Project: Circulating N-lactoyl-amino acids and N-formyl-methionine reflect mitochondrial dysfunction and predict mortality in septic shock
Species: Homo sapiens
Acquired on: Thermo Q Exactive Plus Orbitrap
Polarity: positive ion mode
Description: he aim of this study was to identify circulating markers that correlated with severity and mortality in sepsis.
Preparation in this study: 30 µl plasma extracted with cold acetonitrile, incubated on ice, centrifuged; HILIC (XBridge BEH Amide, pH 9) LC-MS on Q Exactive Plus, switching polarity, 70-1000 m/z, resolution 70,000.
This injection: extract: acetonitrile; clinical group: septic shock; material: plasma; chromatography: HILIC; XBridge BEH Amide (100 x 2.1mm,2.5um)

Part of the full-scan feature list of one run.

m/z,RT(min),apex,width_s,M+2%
253.143,2.44,1.4e5,12,-
405.118,2.44,1.1e5,24,-
270.043,2.44,1.0e5,19,-
319.129,2.44,9.6e4,19,-
145.097,2.44,8.7e4,19,-
493.168,2.46,6.5e5,33,-
246.079,2.46,5.6e5,10,-
229.086,2.46,4.8e5,24,-
277.118,2.46,3.8e5,22,-
488.212,2.46,3.5e5,36,-
168.065,2.46,1.6e5,10,-
167.034,2.46,1.3e5,29,-
103.039,2.46,1.2e5,14,-
257.099,2.46,1.2e5,11,-
150.055,2.46,1.1e5,11,-
555.353,2.46,1.1e5,22,-
192.102,2.46,1.1e5,20,-
327.098,2.46,1.1e5,18,-
206.081,2.46,9.7e4,20,-
284.139,2.48,3.4e5,16,-
109.032,2.48,1.3e5,7,-
292.107,2.48,9.0e4,6,-
182.081,2.59,1.6e5,11,-
386.290,2.61,5.8e5,29,-
121.072,2.61,4.8e5,8,-
102.066,2.61,3.5e5,11,-
302.232,2.61,2.4e5,19,-
388.305,2.61,2.1e5,28,-
140.071,2.61,1.9e5,11,-
489.266,2.61,1.6e5,17,-
208.097,2.61,1.6e5,26,-
337.220,2.61,1.2e5,14,-
340.096,2.61,1.1e5,18,-
360.132,2.63,4.6e5,36,-
312.217,2.63,3.6e5,20,-
384.274,2.63,2.4e5,26,-
405.079,2.63,2.3e5,19,-
376.107,2.63,1.6e5,24,-
509.142,2.63,1.1e5,29,-
464.299,2.63,9.4e4,18,-
188.014,2.63,8.8e4,9,-
180.088,2.65,1.0e6,12,-
198.076,2.65,7.7e5,9,-
154.086,2.65,3.5e5,11,-
113.071,2.65,3.2e5,11,-
367.209,2.65,2.0e5,13,-
488.276,2.65,1.3e5,21,-
351.062,2.65,1.2e5,21,-
132.048,2.65,1.1e5,12,-
646.158,2.65,8.3e4,17,-
150.058,2.67,1.3e6,12,-
336.217,2.67,4.0e5,18,-
494.192,2.67,2.1e5,12,-
202.070,2.67,1.8e5,9,-
139.050,2.67,1.2e5,9,-
256.129,2.67,1.2e5,12,-
181.108,2.67,1.0e5,12,-
479.309,2.67,1.0e5,13,-
234.043,2.67,9.9e4,13,-
218.044,2.67,9.4e4,11,-
269.102,2.67,8.8e4,22,-
521.168,2.67,8.2e4,20,-
414.300,2.68,6.8e5,29,-
196.083,2.68,4.3e5,12,-
247.125,2.68,2.4e5,22,-
591.352,2.68,2.0e5,38,-
90.037,2.68,1.5e5,12,-
536.133,2.68,1.4e5,27,-
508.325,2.68,1.2e5,19,-
85.028,2.68,1.0e5,21,-
234.116,2.68,8.4e4,22,-
250.116,2.68,8.3e4,20,-
665.418,2.68,8.1e4,11,-
515.190,2.70,8.0e5,21,-
450.321,2.70,7.4e5,29,-
134.081,2.70,3.7e5,22,-
300.217,2.70,3.2e5,18,-
757.271,2.70,2.4e5,15,-
117.055,2.70,2.3e5,29,-
210.076,2.70,1.6e5,32,-
313.122,2.70,1.5e5,22,-
356.243,2.70,1.5e5,17,-
232.064,2.70,1.3e5,24,-
696.421,2.70,1.3e5,16,-
314.141,2.70,1.2e5,12,-
718.403,2.70,1.2e5,20,-
248.168,2.72,1.3e6,18,-
358.258,2.72,1.1e6,18,-
432.310,2.72,9.8e5,29,5
493.208,2.72,8.0e5,22,-
324.135,2.72,5.8e5,28,-
327.064,2.72,4.3e5,21,-
472.303,2.72,4.1e5,26,-
759.286,2.72,3.4e5,40,-
400.123,2.72,3.1e5,24,-
135.044,2.72,2.6e5,27,-
408.085,2.72,2.4e5,24,-
267.077,2.72,2.2e5,12,-
533.325,2.72,1.7e5,22,-
295.153,2.72,1.6e5,32,-
526.834,2.72,1.5e5,15,-
346.241,2.72,1.5e5,22,-
482.306,2.72,1.3e5,15,-
478.974,2.72,1.3e5,14,-
330.227,2.72,1.0e5,17,-
282.119,2.72,8.7e4,12,-
512.334,2.72,8.4e4,19,-
477.213,2.72,7.9e4,37,-
570.358,2.74,4.6e5,18,-
548.345,2.74,3.9e5,19,-
146.060,2.74,3.9e5,14,-
131.068,2.74,3.2e5,25,-
217.041,2.74,2.5e5,25,-
758.276,2.74,2.0e5,16,-
504.319,2.74,1.9e5,17,-
467.347,2.74,1.8e5,28,-
585.261,2.74,1.6e5,15,-
245.096,2.74,1.6e5,8,-
523.001,2.74,1.3e5,22,-
494.268,2.74,1.1e5,18,-
219.038,2.74,1.1e5,20,-
687.431,2.74,8.8e4,14,-
610.394,2.74,8.4e4,25,-
143.072,2.74,8.0e4,24,-
142.061,2.76,9.1e5,11,-
140.082,2.76,2.2e5,14,-
349.046,2.76,2.1e5,21,-
493.650,2.76,1.1e5,16,-
115.054,2.76,1.0e5,25,-
731.458,2.76,1.0e5,13,-
288.217,2.78,1.3e6,19,-
181.043,2.78,1.2e6,26,-
202.105,2.78,1.0e6,25,-
286.067,2.78,6.2e5,25,-
247.094,2.78,5.5e5,25,-
309.121,2.78,4.8e5,19,-
231.141,2.78,4.1e5,18,-
130.050,2.78,3.8e5,31,-
526.332,2.78,3.1e5,16,-
494.211,2.78,2.6e5,21,-
117.057,2.78,2.0e5,25,-
332.067,2.78,1.6e5,11,-
127.039,2.78,1.6e5,19,-
291.219,2.78,1.4e5,19,-
291.253,2.78,1.2e5,16,-
247.129,2.78,9.4e4,24,-
205.086,2.78,8.7e4,35,-
183.039,2.78,8.3e4,7,-
88.039,2.78,8.1e4,24,-
197.064,2.80,1.1e5,24,-
263.103,2.80,1.1e5,38,-
137.046,2.80,1.0e5,12,-
211.087,2.80,9.6e4,24,-
129.079,2.80,8.8e4,8,-
248.105,2.82,5.7e5,25,-
291.071,2.82,1.8e5,18,-
212.103,2.82,1.8e5,12,-
571.361,2.82,1.1e5,20,-
310.100,2.82,9.1e4,12,-
167.074,2.84,2.6e5,11,-
346.117,2.84,2.5e5,20,-
132.987,2.84,1.1e5,15,-
198.062,2.84,9.2e4,11,-
230.081,2.84,8.2e4,19,-
122.081,2.86,4.1e5,35,-
287.062,2.86,3.6e5,24,-
516.193,2.86,2.4e5,21,-
537.171,2.86,2.2e5,20,-
292.084,2.86,1.9e5,11,-
100.112,2.86,1.6e5,96,-
138.074,2.86,1.4e5,28,-
305.110,2.86,1.3e5,9,-
182.046,2.86,1.3e5,22,-
367.057,2.86,1.3e5,19,-
508.660,2.86,1.2e5,22,-
362.091,2.86,8.7e4,13,-
553.020,2.86,8.3e4,8,-
151.099,2.86,8.1e4,21,-
290.229,2.86,8.0e4,15,-
614.385,2.88,6.2e5,20,-
187.086,2.88,4.2e5,24,-
185.071,2.88,3.8e5,19,-
170.060,2.88,3.7e5,24,-
690.184,2.88,2.0e5,21,-
329.218,2.88,1.5e5,28,-
292.165,2.88,1.0e5,18,-
285.094,2.88,9.9e4,24,-
105.033,2.90,1.3e6,22,-
180.065,2.90,1.3e6,22,-
305.160,2.90,9.3e5,26,-
118.065,2.90,7.6e5,24,-
189.074,2.90,6.1e5,25,-
592.372,2.90,6.1e5,19,-
132.081,2.90,4.8e5,24,-
146.060,2.90,3.7e5,12,-
316.194,2.90,3.3e5,16,-
360.274,2.90,2.7e5,22,-
245.092,2.90,2.7e5,14,-
216.069,2.90,2.5e5,21,-
228.105,2.90,2.3e5,8,-
430.276,2.90,1.8e5,21,-
297.167,2.90,1.7e5,22,-
144.081,2.90,1.7e5,24,-
252.123,2.90,1.6e5,25,-
162.055,2.90,1.6e5,19,-
310.071,2.90,1.4e5,15,-
286.015,2.90,1.3e5,14,-
516.141,2.90,1.3e5,9,-
270.087,2.90,1.1e5,24,-
128.071,2.90,1.1e5,12,-
142.065,2.90,1.0e5,22,-
538.010,2.90,9.6e4,26,-
567.027,2.90,9.2e4,22,-
639.362,2.90,8.5e4,13,-
168.102,2.92,1.2e6,11,-
173.092,2.92,3.6e5,9,-
636.899,2.92,3.6e5,20,-
585.269,2.92,2.3e5,14,-
143.081,2.92,1.8e5,16,-
125.071,2.92,1.7e5,31,-
615.387,2.92,1.6e5,19,-
283.128,2.92,1.6e5,22,-
460.295,2.92,1.2e5,15,-
325.138,2.92,1.1e5,27,-
115.050,2.92,9.6e4,12,-
611.180,2.92,8.8e4,13,-
523.335,2.92,8.3e4,24,-
174.055,2.92,8.0e4,22,-
260.058,2.92,7.9e4,19,-
144.044,2.94,9.0e4,14,-
150.091,2.96,1.1e6,12,-
136.062,2.96,7.3e5,5,-
166.123,2.96,3.3e5,7,-
430.611,2.96,1.9e5,18,-
659.414,2.96,1.9e5,19,-
197.084,2.96,1.4e5,8,-
181.069,2.96,1.2e5,21,-
281.113,2.96,1.1e5,18,-
324.058,2.96,1.0e5,12,-
404.191,2.96,9.5e4,31,-
322.119,2.96,8.6e4,29,-
385.148,2.96,8.0e4,20,-
196.060,2.98,1.1e6,24,-
348.096,2.98,9.1e5,14,-
154.061,2.98,8.8e5,12,-
195.076,2.98,8.6e5,17,-
270.040,2.98,8.6e5,14,-
584.258,2.98,6.8e5,35,-
343.141,2.98,6.6e5,18,-
286.103,2.98,5.9e5,11,-
636.398,2.98,5.6e5,20,-
658.411,2.98,5.4e5,21,-
321.059,2.98,4.9e5,13,-
479.228,2.98,4.0e5,31,-
246.152,2.98,3.6e5,13,-
308.085,2.98,3.4e5,11,-
112.050,2.98,3.2e5,12,-
166.072,2.98,2.9e5,11,-
230.048,2.98,2.9e5,12,-
415.153,2.98,2.5e5,11,-
364.070,2.98,2.3e5,15,-
308.185,2.98,1.9e5,14,-
162.058,2.98,1.3e5,25,-
409.146,2.98,1.2e5,20,-
280.109,2.98,1.1e5,14,-
269.149,2.98,1.1e5,21,-
551.185,2.98,1.1e5,6,-
259.165,2.98,1.1e5,14,-
587.181,2.98,9.7e4,8,-
517.092,2.98,8.6e4,11,-
229.125,2.98,8.3e4,8,-
586.272,2.98,8.0e4,15,-
120.044,3.00,9.4e5,20,-
680.424,3.00,4.9e5,18,-
636.218,3.00,3.7e5,11,-
327.118,3.00,2.9e5,18,-
350.151,3.00,2.1e5,11,-
201.073,3.00,1.6e5,12,-
193.122,3.00,1.4e5,30,-
537.676,3.00,1.2e5,29,-
552.351,3.00,1.0e5,27,-
141.139,3.00,8.9e4,9,-
136.062,3.02,8.3e5,7,-
273.094,3.02,5.3e5,11,-
288.151,3.02,1.3e5,12,-
624.279,3.02,8.6e4,9,-
370.096,3.04,1.3e6,14,6
522.154,3.04,9.4e5,27,-
314.129,3.04,5.8e5,12,-
459.627,3.04,5.0e5,16,-
373.167,3.04,4.3e5,11,-
444.952,3.04,3.2e5,19,-
315.133,3.04,2.8e5,15,-
312.217,3.04,2.1e5,15,-
555.147,3.04,1.7e5,15,-
344.145,3.04,1.3e5,15,-
193.108,3.04,1.3e5,9,-
167.056,3.04,1.3e5,8,-
83.033,3.04,1.3e5,12,-
196.080,3.04,1.1e5,13,-
292.022,3.04,9.3e4,16,-
567.361,3.04,8.9e4,19,-
685.255,3.06,5.6e5,12,-
341.156,3.06,5.3e5,9,-
183.088,3.06,4.6e5,12,-
474.302,3.06,4.4e5,17,-
702.437,3.06,4.3e5,17,-
105.070,3.06,4.2e5,7,-
122.096,3.06,2.5e5,8,-
231.056,3.06,2.1e5,12,-
489.646,3.06,1.6e5,12,-
330.125,3.06,1.5e5,11,-
657.247,3.06,1.4e5,12,-
246.108,3.06,1.3e5,8,-
768.977,3.06,1.3e5,23,-
701.229,3.06,1.2e5,12,-
665.245,3.06,1.2e5,12,-
218.048,3.06,1.0e5,9,-
405.263,3.06,9.3e4,14,-
279.131,3.08,1.4e6,8,-
724.450,3.08,3.1e5,20,-
295.105,3.08,1.9e5,8,-
246.079,3.08,1.5e5,12,-
703.440,3.08,1.3e5,19,-
576.125,3.08,1.1e5,12,-
610.264,3.08,9.8e4,7,-
332.173,3.08,9.0e4,12,-
488.978,3.10,3.9e5,19,-
746.463,3.10,2.7e5,16,-
315.202,3.10,2.1e5,11,-
396.203,3.10,1.6e5,14,-
157.097,3.10,1.1e5,12,-
396.156,3.10,9.5e4,8,-
348.135,3.10,8.5e4,11,-
351.096,3.12,3.3e5,8,-
503.988,3.12,2.5e5,15,-
149.071,3.12,1.4e5,12,-
387.166,3.12,1.2e5,12,-
104.992,3.12,9.8e4,15,-
367.070,3.12,8.8e4,7,-
228.032,3.12,8.1e4,7,-
198.112,3.14,1.0e6,6,-
175.002,3.14,4.1e5,6,-
528.161,3.14,3.5e5,5,-
490.160,3.14,3.0e5,6,-
295.066,3.14,2.6e5,5,-
723.255,3.14,1.8e5,7,-
548.014,3.14,1.7e5,14,-
224.029,3.14,1.6e5,7,-
182.081,3.14,9.3e4,12,-
138.043,3.16,5.3e5,7,-
273.084,3.16,2.5e5,6,-
747.466,3.16,9.0e4,14,-
559.183,3.16,8.8e4,6,-
151.075,3.16,8.2e4,7,-
247.144,3.18,4.1e5,11,-
503.653,3.18,3.5e5,19,-
518.329,3.18,3.5e5,18,-
384.167,3.18,2.2e5,12,-
506.178,3.18,7.9e4,5,-
332.243,3.20,1.0e6,12,-
257.113,3.20,7.9e5,10,-
396.162,3.20,7.4e5,6,-
408.096,3.20,6.9e5,10,-
303.108,3.20,5.4e5,7,-
360.166,3.20,4.6e5,9,-
406.140,3.20,4.4e5,36,-
533.004,3.20,3.8e5,9,-
547.679,3.20,3.6e5,8,-
429.197,3.20,2.9e5,17,-
158.118,3.20,2.5e5,5,-
113.034,3.20,2.5e5,8,-
768.476,3.20,2.3e5,15,-
92.037,3.20,1.4e5,65,-
306.170,3.20,1.2e5,12,-
491.210,3.20,1.2e5,22,-
172.119,3.21,8.5e5,13,-
370.171,3.21,7.3e5,9,-
451.209,3.21,5.6e5,14,-
505.181,3.21,2.2e5,6,-
318.209,3.21,1.8e5,20,-
790.489,3.21,1.8e5,14,-
577.030,3.21,1.6e5,16,-
191.106,3.21,9.7e4,21,-
114.074,3.23,1.1e6,13,-
227.136,3.23,7.1e5,5,-
86.071,3.23,3.8e5,7,-
294.161,3.23,3.3e5,6,-
256.300,3.23,1.7e5,61,-
307.065,3.25,2.4e5,6,-
562.354,3.25,1.8e5,12,-
813.003,3.25,1.0e5,9,-
603.265,3.27,6.4e5,10,-
371.167,3.27,3.9e5,10,-
152.022,3.27,3.5e5,10,-
71.048,3.27,1.5e5,10,-
104.107,3.27,1.3e5,35,-
112.050,3.29,5.8e5,14,-
86.071,3.29,5.2e5,7,-
170.092,3.29,2.5e5,14,-
